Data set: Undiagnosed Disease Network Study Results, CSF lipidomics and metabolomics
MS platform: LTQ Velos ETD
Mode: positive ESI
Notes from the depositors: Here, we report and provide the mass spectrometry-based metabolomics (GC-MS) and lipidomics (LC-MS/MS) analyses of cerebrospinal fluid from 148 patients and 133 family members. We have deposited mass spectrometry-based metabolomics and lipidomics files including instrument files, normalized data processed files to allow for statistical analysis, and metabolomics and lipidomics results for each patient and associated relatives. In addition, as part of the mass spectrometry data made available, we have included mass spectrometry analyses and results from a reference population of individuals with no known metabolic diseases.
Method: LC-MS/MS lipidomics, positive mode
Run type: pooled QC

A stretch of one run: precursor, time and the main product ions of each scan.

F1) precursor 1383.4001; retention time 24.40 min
1335.3116 / 100
428.9921 / 62
1334.5215 / 55
354.9539 / 45
1349.0197 / 41
430.0676 / 20
1333.4740 / 19
503.1634 / 17
431.1152 / 16
356.0910 / 13
281.1967 / 13
504.0438 / 12
445.0602 / 11
340.9695 / 10
505.0598 / 8
342.9926 / 6
357.0843 / 6
1347.4366 / 6
1319.1276 / 5
446.0315 / 5
324.9213 / 5
577.0603 / 4

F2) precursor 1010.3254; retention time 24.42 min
237.0279 / 100
238.0446 / 28
311.0494 / 14
371.1201 / 12
355.0358 / 8
445.0677 / 6
459.1884 / 6
682.1988 / 6
608.2114 / 6
312.1568 / 6
372.1316 / 5
356.1124 / 5
429.1041 / 5
281.0206 / 5
446.0661 / 4
385.1692 / 4
533.1931 / 4
340.9955 / 4
386.0927 / 4
681.2034 / 4
830.1057 / 4
460.1522 / 3

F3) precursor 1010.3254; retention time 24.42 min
237.0574 / 100
311.0849 / 17
371.0676 / 12
355.0517 / 11
607.1503 / 8
445.0891 / 7
429.0554 / 7
385.0742 / 7
681.2659 / 6
459.1268 / 6
533.1340 / 6
519.1376 / 5
281.0276 / 4
341.0310 / 4
829.4108 / 4
755.3768 / 3
207.0373 / 3
267.0491 / 3
903.2266 / 3
503.0815 / 2
978.3993 / 2
295.1292 / 2

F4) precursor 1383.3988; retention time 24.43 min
1334.3619 / 100
429.0381 / 64
355.0696 / 63
1333.3943 / 58
1348.3970 / 52
356.1830 / 30
503.0729 / 27
430.1563 / 25
1316.9822 / 19
504.1536 / 14
1346.9968 / 11
1332.0562 / 11
281.2101 / 10
519.5768 / 9
342.2360 / 8
1364.4681 / 7
1317.9092 / 5
744.6500 / 4
1052.3652 / 4
1111.4011 / 4
1294.8986 / 4
427.7744 / 4

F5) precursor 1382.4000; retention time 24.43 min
1333.4133 / 100
429.0854 / 82
1332.6747 / 78
355.0313 / 66
503.1842 / 58
1347.3636 / 36
341.0567 / 34
1346.5760 / 25
1331.6781 / 17
324.9133 / 14
1330.9698 / 11
369.2065 / 11
445.2249 / 9
371.2166 / 9
281.0559 / 9
1094.2708 / 8
326.9227 / 8
414.9791 / 7
1345.3760 / 7
1037.3265 / 7
577.2737 / 7
755.2487 / 7

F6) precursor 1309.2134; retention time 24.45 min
1277.0043 / 100
1188.9078 / 32
1293.0225 / 20
1101.0096 / 6
1115.1204 / 4
1275.6677 / 4
1203.2101 / 2
1100.0640 / 2
1027.0581 / 1
1291.7407 / 1

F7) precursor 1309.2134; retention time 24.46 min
1276.0469 / 100
1188.1124 / 26
1292.1467 / 18
1100.1088 / 7
1114.1476 / 6
1187.1407 / 5
1291.4406 / 3
1276.6688 / 3
1274.7206 / 2
1202.2416 / 2
1026.0989 / 1
1113.2777 / 1
1099.3303 / 1
1293.0707 / 1

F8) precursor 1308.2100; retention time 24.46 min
1275.0403 / 100
1187.0094 / 36
1291.2151 / 17
1098.9940 / 8
1290.6013 / 8
1113.2218 / 6
1275.7893 / 4
1025.0721 / 3
1273.5360 / 2
1201.1383 / 2
1112.5924 / 1

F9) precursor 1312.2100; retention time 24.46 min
1278.9210 / 100
1190.9548 / 26
1295.1708 / 23
1103.0685 / 7
1190.0190 / 7
1117.0457 / 5
1294.3661 / 5
1116.1674 / 2
1204.9871 / 2
1277.4592 / 2
1115.1560 / 2
1279.8815 / 1
1188.8800 / 1
1101.9075 / 1

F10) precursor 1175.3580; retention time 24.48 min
237.0798 / 100
238.0795 / 18
239.0765 / 12
783.7725 / 7
153.8069 / 7
1041.3309 / 6
956.4729 / 6
542.7326 / 5

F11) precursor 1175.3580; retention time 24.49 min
237.0796 / 100
238.0806 / 22
207.0700 / 11
163.0609 / 8
223.0643 / 7
904.8989 / 7
1160.1755 / 6
426.7666 / 6
109.9103 / 6
635.0425 / 6
233.7389 / 6
116.8681 / 5
144.8548 / 5

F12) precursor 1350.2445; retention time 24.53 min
1262.0995 / 100
1128.0507 / 65
1331.8567 / 43
1275.6367 / 40
1030.8853 / 35
1188.2394 / 32
1100.1161 / 26
283.0320 / 25
1302.8516 / 20
926.7289 / 20
1093.9371 / 18
769.3602 / 18
1304.8236 / 17
1207.0421 / 17
1316.4625 / 13
1151.8098 / 12
1180.6155 / 8

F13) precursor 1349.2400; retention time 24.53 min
1273.7345 / 100
1261.3372 / 94
1290.9514 / 89
1298.2827 / 89
905.3992 / 86
1317.9548 / 66
1127.3265 / 64
1264.0283 / 51
1332.0845 / 51
1015.5748 / 50
609.4951 / 49
853.5113 / 48
1313.5687 / 42
1330.7966 / 41
1069.3091 / 40
1289.4231 / 35
1264.6688 / 31
1116.9072 / 28
1187.1996 / 28
1310.5363 / 27
756.2003 / 27
686.7327 / 26

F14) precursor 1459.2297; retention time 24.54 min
1337.0450 / 100
1336.3976 / 47
1352.7900 / 43
1424.9011 / 42
1410.8611 / 37
1322.9504 / 37
1249.0646 / 22
1234.8606 / 14
1442.8131 / 14
1427.1935 / 10
1248.3099 / 8
1426.4767 / 8
1174.8401 / 7
1321.9839 / 6
1233.8568 / 6
1263.1125 / 6
1335.0630 / 4
1411.7671 / 4
1161.0320 / 4
1086.8365 / 4
1351.2485 / 3
1353.5469 / 3

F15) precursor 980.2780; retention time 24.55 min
281.0512 / 100
341.0178 / 99
221.0843 / 89
355.0703 / 68
149.0451 / 57
299.0620 / 52
359.0294 / 42
415.0372 / 38
225.0436 / 27
147.0659 / 21
429.0889 / 20
207.0322 / 18
266.9995 / 18
239.0949 / 17
285.0097 / 16
326.9651 / 12
400.9871 / 11
324.9830 / 7
489.0548 / 7
405.8729 / 7
256.9997 / 6
726.6521 / 6

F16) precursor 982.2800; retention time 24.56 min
281.0516 / 100
221.0848 / 97
341.0184 / 85
149.0452 / 70
355.0707 / 68
299.0623 / 50
225.0434 / 44
359.0291 / 39
343.0161 / 35
342.0188 / 34
282.0519 / 34
147.0659 / 33
415.0373 / 30
357.0681 / 30
356.0713 / 28
283.0488 / 27
207.0327 / 25
239.0953 / 21
285.0100 / 21
222.0855 / 21
417.0362 / 20
266.9996 / 18

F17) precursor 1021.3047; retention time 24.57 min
1003.8124 / 100
963.5433 / 85
1002.7773 / 70
719.9404 / 45
663.7025 / 36
961.9103 / 35
936.4303 / 32
641.6882 / 28
732.7933 / 27
757.9643 / 27
960.9352 / 24
992.3930 / 23
851.7214 / 21
903.0981 / 21
935.4814 / 20
665.5976 / 19
740.6279 / 17
945.9803 / 14
853.9073 / 13
633.6154 / 13
873.2992 / 12
981.8390 / 12

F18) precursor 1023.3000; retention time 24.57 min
963.6534 / 100
987.1967 / 91
964.6967 / 89
1006.4083 / 67
839.8283 / 59
589.3434 / 49
1012.4369 / 47
429.3157 / 47
341.0515 / 47
995.1395 / 45
977.2682 / 45
950.2386 / 44
717.5156 / 42
503.0411 / 36
954.1222 / 34
965.4011 / 31
980.6257 / 29
701.5032 / 28
1015.6042 / 26
693.5999 / 21
862.3311 / 18
413.1246 / 18

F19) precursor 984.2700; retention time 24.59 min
431.0880 / 100
505.0994 / 77
281.0612 / 68
430.1194 / 63
429.0928 / 58
283.0635 / 49
506.1285 / 46
504.1441 / 44
432.0838 / 44
282.0662 / 40
357.0771 / 39
503.1199 / 34
355.0770 / 31
356.0821 / 30
507.1118 / 28
433.0450 / 26
343.0453 / 23
341.0491 / 22
342.0493 / 20
967.3209 / 18
284.0212 / 15
966.4404 / 13

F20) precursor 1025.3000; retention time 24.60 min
937.0785 / 100
938.0367 / 50
793.2913 / 48
431.1297 / 43
1010.9255 / 35
966.7651 / 31
1007.5453 / 27
579.3366 / 27
695.6959 / 25
863.2919 / 24
716.4949 / 23
681.4065 / 23
430.1935 / 22
543.3687 / 22
1001.4971 / 19
967.8701 / 17
964.8991 / 16
837.9841 / 16
982.6966 / 14
609.0833 / 14
1014.8145 / 14
301.0435 / 13

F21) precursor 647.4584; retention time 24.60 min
647.4601 / 100
441.2930 / 17
347.1780 / 8
591.3975 / 4
442.2959 / 4
385.2303 / 2
403.2408 / 2
147.1173 / 2
291.1151 / 2
189.1642 / 1
592.4011 / 1
348.1812 / 1
479.2725 / 1
423.2092 / 1

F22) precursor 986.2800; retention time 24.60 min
343.0162 / 100
149.0452 / 96
221.0850 / 96
283.0490 / 92
281.0517 / 77
223.0815 / 72
357.0684 / 66
282.0521 / 55
344.0166 / 51
222.0853 / 51
301.0598 / 51
342.0188 / 47
341.0185 / 47
361.0274 / 47
147.0660 / 46
225.0435 / 45
358.0686 / 42
151.0420 / 42
284.0501 / 41
345.0144 / 41
299.0625 / 37
356.0720 / 34

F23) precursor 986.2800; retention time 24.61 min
431.0771 / 100
432.0730 / 88
506.0982 / 76
505.1191 / 71
283.0324 / 68
507.0880 / 64
433.0919 / 59
430.1095 / 57
281.0773 / 54
357.0925 / 51
282.0528 / 44
504.1374 / 39
429.1397 / 35
284.0329 / 31
358.0905 / 30
343.0350 / 29
508.1072 / 28
356.1038 / 27
968.2957 / 26
355.0854 / 24
434.0656 / 23
359.0761 / 20

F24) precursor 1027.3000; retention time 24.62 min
237.0800 / 100
238.0809 / 24
850.8751 / 23
980.7980 / 17
344.0277 / 17
106.0534 / 16
99.9371 / 16
366.2938 / 16
412.0096 / 16
105.0126 / 16
151.0367 / 15
350.9057 / 15
279.2804 / 14
139.8798 / 13
370.9775 / 13
165.9160 / 13
240.2221 / 13
385.7363 / 13
294.0316 / 13

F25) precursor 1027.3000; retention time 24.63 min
978.3413 / 100
977.1758 / 44
997.9099 / 23
966.7514 / 20
985.4340 / 17
1009.7781 / 16
939.0687 / 15
967.5304 / 14
994.0621 / 12
503.1208 / 11
909.5999 / 10
971.4958 / 10
1008.7454 / 10
991.4056 / 9
969.1925 / 9
940.0091 / 8
237.1051 / 8
670.0674 / 7
805.1290 / 7
429.1977 / 6
356.1897 / 6
964.1893 / 6

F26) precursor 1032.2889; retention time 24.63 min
999.7811 / 100
1000.8016 / 68
1015.8221 / 25
983.8951 / 18
1016.7889 / 17
984.7988 / 14
999.1234 / 8
997.7025 / 7
972.7656 / 7
975.0090 / 5
973.8242 / 5
685.5659 / 4
589.8509 / 4
981.9220 / 4
851.5064 / 3
837.8484 / 3
976.4523 / 3
787.5076 / 3
1014.5377 / 3
234.2856 / 3
1003.6549 / 3
296.3563 / 3

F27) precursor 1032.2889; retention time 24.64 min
999.8191 / 100
983.8643 / 51
1015.9748 / 44
1014.7935 / 32
997.7656 / 13
996.8452 / 13
1013.7114 / 11
990.7085 / 11
972.1904 / 11
842.9916 / 9
946.9557 / 9
966.8807 / 9
973.8778 / 8
870.2836 / 8
934.8215 / 7
914.4041 / 7
831.4641 / 7
1009.9656 / 7
988.2023 / 7
974.7584 / 6
1000.4785 / 5
743.6199 / 5

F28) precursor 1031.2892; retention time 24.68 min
1013.8149 / 100
981.4345 / 75
995.6482 / 74
1012.7274 / 73
982.3429 / 50
946.0369 / 49
973.7684 / 47
970.5634 / 44
971.6682 / 37
994.6749 / 35
985.8315 / 30
1014.6099 / 28
972.5070 / 28
992.7247 / 22
935.5574 / 22
968.3430 / 21
985.0264 / 21
974.5891 / 21
993.8582 / 20
997.9665 / 19
915.1144 / 17
946.8527 / 16

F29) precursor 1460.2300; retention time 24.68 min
1337.0632 / 100
1425.0142 / 56
1410.9750 / 33
1336.2179 / 32
1249.0468 / 25
1353.0959 / 25
1323.0208 / 23
1263.1520 / 22
1248.2657 / 12
1443.0804 / 11
1352.3992 / 9
1235.0133 / 9
1322.1078 / 9
1427.0745 / 9
1160.9877 / 9
1426.4072 / 7
1423.8622 / 6
1335.1539 / 6
1262.1993 / 6
1337.8273 / 4
1234.0472 / 3
1175.1277 / 3

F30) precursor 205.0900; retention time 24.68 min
192.9801 / 100
203.0004 / 90
134.0695 / 53

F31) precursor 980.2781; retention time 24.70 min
281.0515 / 100
341.0184 / 86
221.0847 / 78
355.0707 / 73
149.0452 / 54
359.0291 / 45
299.0622 / 43
415.0375 / 39
225.0433 / 38
147.0659 / 26
207.0327 / 21
429.0890 / 20
285.0099 / 19
239.0954 / 17
266.9995 / 17
400.9857 / 14
326.9660 / 14
344.9769 / 12
475.0045 / 7
295.1038 / 5
209.0117 / 4
167.0556 / 4

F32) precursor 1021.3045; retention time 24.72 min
997.1859 / 100
1004.6789 / 95
985.5662 / 81
663.7650 / 77
691.9339 / 71
961.2812 / 68
1003.9379 / 63
806.7142 / 60
935.8433 / 55
453.2582 / 45
1013.0457 / 43
984.9339 / 39
978.9708 / 34
949.7727 / 32
972.7396 / 18
928.1044 / 18
959.3329 / 18
963.8236 / 17
465.6501 / 16
931.7582 / 14
986.5900 / 12
946.1803 / 9

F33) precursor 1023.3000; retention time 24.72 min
963.7770 / 100
959.9337 / 87
998.6681 / 86
980.6741 / 70
840.7698 / 41
937.6710 / 39
1004.9843 / 39
708.7637 / 37
503.2065 / 33
714.3967 / 30
990.3454 / 27
665.7262 / 25
965.4169 / 25
651.1113 / 24
429.0891 / 23
986.7844 / 17

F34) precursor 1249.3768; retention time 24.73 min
237.0796 / 100
238.0802 / 18
239.0762 / 12
223.0648 / 7
207.0688 / 7
163.0607 / 6
149.0453 / 4
281.0526 / 3
207.0305 / 3
465.0439 / 3
225.0451 / 3
459.4201 / 3
801.0333 / 3
877.6177 / 3
657.3184 / 3
779.7091 / 3
326.8456 / 3
599.2726 / 2
1128.8424 / 2
369.8026 / 2
609.7512 / 2
168.1837 / 2

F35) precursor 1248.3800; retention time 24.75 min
1199.3450 / 100
1198.7339 / 54
977.1650 / 10
903.2328 / 3
607.2096 / 2
829.1456 / 2
1197.3336 / 2
681.2194 / 2
755.2686 / 1
311.1453 / 1
1185.3396 / 1

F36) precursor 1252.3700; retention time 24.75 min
237.0794 / 100
238.0795 / 33
239.0765 / 24
207.0677 / 8
223.0623 / 6
832.5991 / 6
694.7847 / 5
627.8853 / 5
629.9832 / 5
386.8734 / 5
838.6739 / 5
1052.3021 / 5
1111.8285 / 5
1071.8085 / 5
106.0382 / 5
641.4381 / 5
160.9065 / 4
180.0525 / 4

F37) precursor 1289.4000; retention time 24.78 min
1271.3712 / 100
1143.7938 / 97
1200.7742 / 52
758.4233 / 42
1228.7775 / 25
1242.0195 / 25

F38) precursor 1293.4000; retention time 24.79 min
1115.2083 / 100
1233.2748 / 84
928.5421 / 83
1070.9574 / 76
1206.1019 / 70
1277.0070 / 59
1130.8912 / 56
1234.2736 / 50
1208.7559 / 28
1263.4739 / 17
1238.2761 / 15

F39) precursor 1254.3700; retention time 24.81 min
1205.2659 / 100
1204.3956 / 20
1203.2328 / 3
982.4083 / 2
983.2633 / 2
981.2846 / 2
907.3314 / 1
1191.3424 / 1
908.3241 / 1

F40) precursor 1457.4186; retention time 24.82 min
1409.1652 / 100
1335.2340 / 69
1422.7307 / 30
1408.0015 / 29
429.0314 / 27
355.1210 / 25
1423.4587 / 23
430.1434 / 22
1351.1964 / 20
503.2077 / 18
1247.1545 / 17
504.1920 / 16
356.0818 / 13
357.1904 / 13
431.1790 / 13
1441.1039 / 10
341.0144 / 9
1372.9192 / 9
1409.9041 / 8
505.2521 / 7
325.0482 / 6
1406.7390 / 6

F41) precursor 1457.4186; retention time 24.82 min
1408.3752 / 100
1407.6270 / 72
1422.4862 / 59
429.0691 / 56
355.0513 / 49
504.1619 / 45
430.1467 / 32
503.1706 / 27
1391.8678 / 24
340.9717 / 20
1421.7540 / 15
325.0556 / 14
1186.4647 / 14
1169.6147 / 14
1406.6884 / 14
356.2617 / 12
414.9510 / 12
578.2557 / 11
445.1237 / 9
1439.9828 / 9
1281.2905 / 9
446.0771 / 9

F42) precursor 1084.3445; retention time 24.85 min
237.0629 / 100
238.0472 / 30
311.1275 / 14
355.0893 / 13
371.0236 / 9
682.2638 / 8
429.1080 / 8
460.2147 / 7
904.3524 / 7
446.0297 / 6
312.1102 / 6
459.2703 / 5
385.1862 / 5
372.1523 / 5
445.2435 / 5
430.1257 / 5
607.2906 / 5
1052.1453 / 5
681.1829 / 4
341.0775 / 4
281.1470 / 4
1053.4491 / 4

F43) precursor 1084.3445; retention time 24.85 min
237.0403 / 100
311.0823 / 22
354.9849 / 16
371.0415 / 13
533.0552 / 11
607.2040 / 11
681.1444 / 10
429.0521 / 10
459.1033 / 9
755.1974 / 8
385.0410 / 8
445.1589 / 8
280.9853 / 7
341.0173 / 6
977.1991 / 6
829.2913 / 5
519.1578 / 5
267.0041 / 5
903.4109 / 4
503.0840 / 4
294.9774 / 3
1052.3766 / 3

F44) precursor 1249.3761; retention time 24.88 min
237.0796 / 100
238.0804 / 19
223.0639 / 10
207.0689 / 10
221.0854 / 7
163.0616 / 7
373.6653 / 5
706.9561 / 5
161.0152 / 5
810.5320 / 4
149.0444 / 4
140.9700 / 4
458.8766 / 4
154.1482 / 4
968.0024 / 4
990.6111 / 4
298.9453 / 4
284.7175 / 4
1019.8896 / 3
91.0559 / 3

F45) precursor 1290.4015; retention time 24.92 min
1099.1132 / 100
1159.3826 / 62
1252.3014 / 48
1139.0768 / 46
1187.2338 / 44
1255.4561 / 38
1206.8276 / 37
1273.7202 / 36
966.0989 / 29
1242.8706 / 26
1200.9508 / 25
624.1785 / 23
1241.1243 / 23
1278.7115 / 22
1158.7823 / 22
1242.0262 / 21
1275.2096 / 21
1114.9741 / 18
1237.4308 / 18
1113.3556 / 17
972.6802 / 15
1128.3577 / 14

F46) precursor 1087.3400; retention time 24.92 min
237.0860 / 100
238.0734 / 51
239.0181 / 43
355.0693 / 19
311.1264 / 17
446.0686 / 13
832.2161 / 10
430.0845 / 9
312.1270 / 8
610.2202 / 8
758.3434 / 7
385.1755 / 7
313.1552 / 7
1069.1979 / 7
447.1458 / 6
340.9282 / 6
999.0684 / 6
431.1383 / 6
371.0974 / 6
445.0970 / 6
356.1970 / 6
357.1328 / 5

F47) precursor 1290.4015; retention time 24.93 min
1202.3712 / 100
1237.6776 / 86
1231.1409 / 65
1277.7024 / 63
1129.0865 / 59
1231.8669 / 42
1131.7756 / 39
1052.9950 / 36
1236.9116 / 35
899.8284 / 35
1228.9326 / 34
1271.1105 / 31
1244.0770 / 30
263.0446 / 27
1229.6396 / 26
1205.1990 / 23
1272.5774 / 18
1225.9703 / 17
1255.1362 / 16
1039.8129 / 16
1251.7042 / 14
1282.7852 / 13

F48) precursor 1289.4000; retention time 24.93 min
1271.4591 / 100
948.9388 / 55
1231.6077 / 43
1230.4152 / 43
1252.8496 / 39
1171.6316 / 37
1246.0956 / 37
1204.4043 / 36
1242.1414 / 35
1253.6605 / 32
854.8110 / 31
1242.9071 / 29
1258.2153 / 25
836.5340 / 25
1072.9774 / 25
1168.6322 / 22
1089.0505 / 21
1201.0089 / 20
1113.0270 / 18
1238.1129 / 17
906.2752 / 17
1194.5417 / 16

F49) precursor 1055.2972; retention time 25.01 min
355.0657 / 100
356.0283 / 46
357.0203 / 46
429.0630 / 44
281.0410 / 44
503.0286 / 32
505.0425 / 27
1039.0103 / 26
431.0242 / 25
430.0393 / 23
504.0640 / 23
340.9834 / 17
282.0244 / 17
266.9723 / 14
283.0343 / 13
341.9683 / 9
298.9814 / 7
579.0421 / 7
342.9714 / 6
268.9623 / 6
576.9276 / 5
250.9401 / 5

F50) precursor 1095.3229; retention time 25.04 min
1076.0391 / 100
1054.0510 / 79
1090.7854 / 44
1055.9047 / 35

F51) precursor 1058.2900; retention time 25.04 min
357.0524 / 100
355.0801 / 91
356.0684 / 65
431.0614 / 53
505.0864 / 49
1041.1689 / 45
281.0435 / 42
429.0682 / 35
430.0834 / 34
282.9912 / 33
358.0453 / 30
503.0791 / 24
432.1523 / 24
506.0760 / 24
282.0255 / 23
359.0500 / 23
507.0719 / 22
504.1360 / 21
267.0095 / 19
343.0266 / 19
341.1123 / 14
433.1083 / 11

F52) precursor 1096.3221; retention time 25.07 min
1039.6232 / 100
1078.5598 / 82
1074.7175 / 60
1075.9844 / 52
1063.7657 / 39
925.6242 / 25
865.7440 / 15
744.7158 / 12
754.5342 / 10

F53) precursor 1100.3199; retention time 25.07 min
1051.4343 / 100
1037.8734 / 80
1072.9493 / 66
1071.6990 / 41
1074.8630 / 40
1083.8668 / 33
1082.2262 / 31
1040.5679 / 29
1073.6967 / 29
827.5273 / 24
1077.1855 / 14
1064.7139 / 12
1078.0781 / 8
1081.4409 / 8
327.0299 / 8
1011.8969 / 5

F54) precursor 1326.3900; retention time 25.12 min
237.0797 / 100
238.0807 / 21
239.0764 / 17
207.0680 / 9
223.0656 / 8
655.9268 / 5
157.0129 / 5
857.1397 / 5
1174.2798 / 5
1277.7008 / 5
535.2014 / 5
156.1138 / 5
314.7140 / 5
226.1609 / 4
469.1386 / 4
272.0296 / 4
94.8697 / 4
155.0351 / 4

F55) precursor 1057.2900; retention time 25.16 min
355.0448 / 100
356.0820 / 100
281.0364 / 74
357.0264 / 73
431.1467 / 58
504.1695 / 50
430.0969 / 41
503.0974 / 41
429.0819 / 40
1040.2073 / 39
505.0847 / 37
341.0673 / 33
506.1141 / 32
281.9734 / 31
267.0803 / 30
432.2077 / 23
342.9688 / 23
358.0610 / 22
342.1537 / 19
283.0877 / 18
269.0157 / 17
300.0048 / 14

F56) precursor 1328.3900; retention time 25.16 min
237.0791 / 100
239.0759 / 55
238.0812 / 41
223.0624 / 23
114.8628 / 20
382.6859 / 19
704.9189 / 19
943.2640 / 19
1245.5679 / 17
756.4014 / 17
102.9773 / 17
297.3068 / 17
98.8952 / 17
875.5195 / 17

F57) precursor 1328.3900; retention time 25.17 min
1279.2208 / 100
1328.3779 / 89
1278.0978 / 8
1277.2551 / 3
1057.3528 / 3
1055.3259 / 2
1056.3247 / 2
1054.1713 / 1
983.3578 / 1

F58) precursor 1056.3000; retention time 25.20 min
355.0850 / 100
356.0845 / 46
357.1028 / 40
505.1753 / 38
429.1218 / 36
431.1542 / 32
503.2505 / 30
430.1686 / 30
504.3035 / 29
1039.2296 / 28
281.1451 / 26
341.2507 / 17
266.9238 / 11
1036.9132 / 8
342.1424 / 8
343.0175 / 8
282.0315 / 8
359.9681 / 7
283.0570 / 7
579.1865 / 7
1038.2499 / 6
269.0478 / 6

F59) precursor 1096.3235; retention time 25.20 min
1075.2019 / 100
1079.8843 / 67
1078.9766 / 39
953.5751 / 29
1070.6688 / 28
983.9663 / 25
1053.5498 / 24
1058.7318 / 22
869.2658 / 20
1015.2454 / 18
591.0413 / 15
1091.5660 / 14
1040.9075 / 9

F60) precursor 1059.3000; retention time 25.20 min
846.6202 / 100
620.2249 / 78
499.6683 / 77
578.6994 / 75
658.3109 / 73
561.2732 / 72
641.7075 / 72
298.2771 / 72
488.7979 / 69
756.9637 / 69
775.7200 / 68
498.7275 / 66
188.0198 / 66
